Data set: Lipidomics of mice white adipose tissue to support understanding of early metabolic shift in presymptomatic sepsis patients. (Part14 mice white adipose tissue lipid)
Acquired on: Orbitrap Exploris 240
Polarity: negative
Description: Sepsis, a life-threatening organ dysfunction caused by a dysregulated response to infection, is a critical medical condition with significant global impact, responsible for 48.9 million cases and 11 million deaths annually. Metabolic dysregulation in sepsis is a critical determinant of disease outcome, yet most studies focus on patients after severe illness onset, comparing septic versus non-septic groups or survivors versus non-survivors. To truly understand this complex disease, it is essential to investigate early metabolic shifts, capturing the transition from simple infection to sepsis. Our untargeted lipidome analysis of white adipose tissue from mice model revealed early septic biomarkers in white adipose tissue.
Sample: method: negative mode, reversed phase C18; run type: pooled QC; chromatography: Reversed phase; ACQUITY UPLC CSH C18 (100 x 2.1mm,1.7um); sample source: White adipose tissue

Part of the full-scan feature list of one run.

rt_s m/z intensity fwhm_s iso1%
853 1407.184 4.2e5 7 -
853 818.158 3.7e5 7 -
853 1335.305 3.5e5 3 103
853 1428.329 3.3e5 5 77
853 1438.163 3.3e5 5 111
853 1063.652 3.1e5 3 -
854 1131.262 1.3e6 4 50
854 927.678 1.3e6 5 57
854 1337.267 1.3e6 6 -
854 1404.183 1.3e6 7 -
854 1129.263 9.0e5 5 111
854 462.116 7.3e5 4 -
854 1463.203 4.8e5 23 -
854 995.664 4.4e5 5 55
854 1271.228 4.3e5 5 -
854 1206.071 2.7e5 9 -
854 1422.256 1.0e6 7 -
854 1420.246 9.5e5 7 -
854 727.107 2.7e5 14 74
855 1410.215 1.2e6 5 113
855 872.683 9.7e5 5 56
855 1352.319 6.4e5 7 78
855 888.669 5.0e5 6 82
855 1174.292 4.4e5 15 -
856 1243.243 3.9e5 6 80
856 893.155 2.0e6 6 78
856 1445.245 9.3e5 5 81
856 803.105 7.7e5 7 74
856 1361.207 7.6e5 6 109
856 1372.163 7.1e5 21 -
856 1325.200 5.7e5 7 124
856 1365.212 5.5e5 9 -
856 1287.188 3.6e5 3 -
856 1283.194 3.4e5 11 114
857 1443.244 5.3e5 5 122
857 325.184 4.8e5 438 -
857 938.684 3.1e5 5 65
857 1481.142 3.1e5 6 109
858 749.587 1.4e6 3 52
858 1257.288 8.9e5 5 121
858 1278.210 8.9e5 5 56
858 1143.206 6.4e5 4 109
858 1483.142 5.2e5 5 66
858 1419.151 2.9e5 6 46
858 1357.188 1.4e6 19 -
858 1258.151 7.6e5 5 99
858 1270.175 7.4e5 4 81
858 1276.212 7.4e5 5 90
858 1256.147 4.4e5 3 100
858 1287.249 4.3e5 3 99
858 1185.326 3.9e5 4 108
858 339.200 2.6e5 418 -
860 710.631 2.2e6 3 44
860 1307.277 1.2e6 3 129
860 700.601 7.1e5 4 59
861 727.620 3.6e5 4 -
861 778.617 2.8e5 4 -
862 1343.161 4.3e5 8 -
862 914.686 3.4e5 5 52
862 682.591 1.1e6 4 65
862 1421.170 7.8e5 11 110
862 709.610 6.7e5 4 -
862 1384.278 4.5e5 3 118
862 1354.315 3.7e5 7 -
862 760.607 2.8e5 3 -
863 722.630 2.4e6 4 46
863 712.601 8.5e5 4 58
863 1356.285 4.1e5 8 111
863 739.620 4.0e5 3 40
863 790.617 3.0e5 4 -
863 1444.081 2.8e5 5 95
863 676.625 2.8e5 3 43
863 924.675 2.7e5 4 59
864 666.604 1.8e6 4 44
864 856.687 1.3e6 4 52
864 1345.161 7.9e5 7 88
864 1344.162 5.9e5 11 -
864 656.575 4.1e5 3 49
864 1282.282 3.0e5 10 -
864 1355.289 3.0e5 12 -
864 1373.163 4.3e5 14 60
865 696.614 1.3e6 4 46
865 1302.245 5.1e5 5 117
865 1225.225 5.0e5 6 100
865 861.705 4.0e5 5 -
865 686.586 4.0e5 3 53
865 1223.225 3.0e5 5 118
866 1486.231 1.1e6 8 -
866 1479.203 7.5e5 8 -
866 1484.234 6.8e5 8 -
866 1474.210 6.2e5 8 143
866 1496.265 4.9e5 6 -
866 1358.184 8.3e5 5 63
866 1494.261 4.2e5 6 -
867 1222.131 2.0e6 18 -
867 1463.332 1.8e6 4 128
867 1396.574 1.0e6 3 123
867 1173.287 1.0e6 3 -
867 1421.346 9.9e5 3 115
867 1396.528 9.3e5 3 111
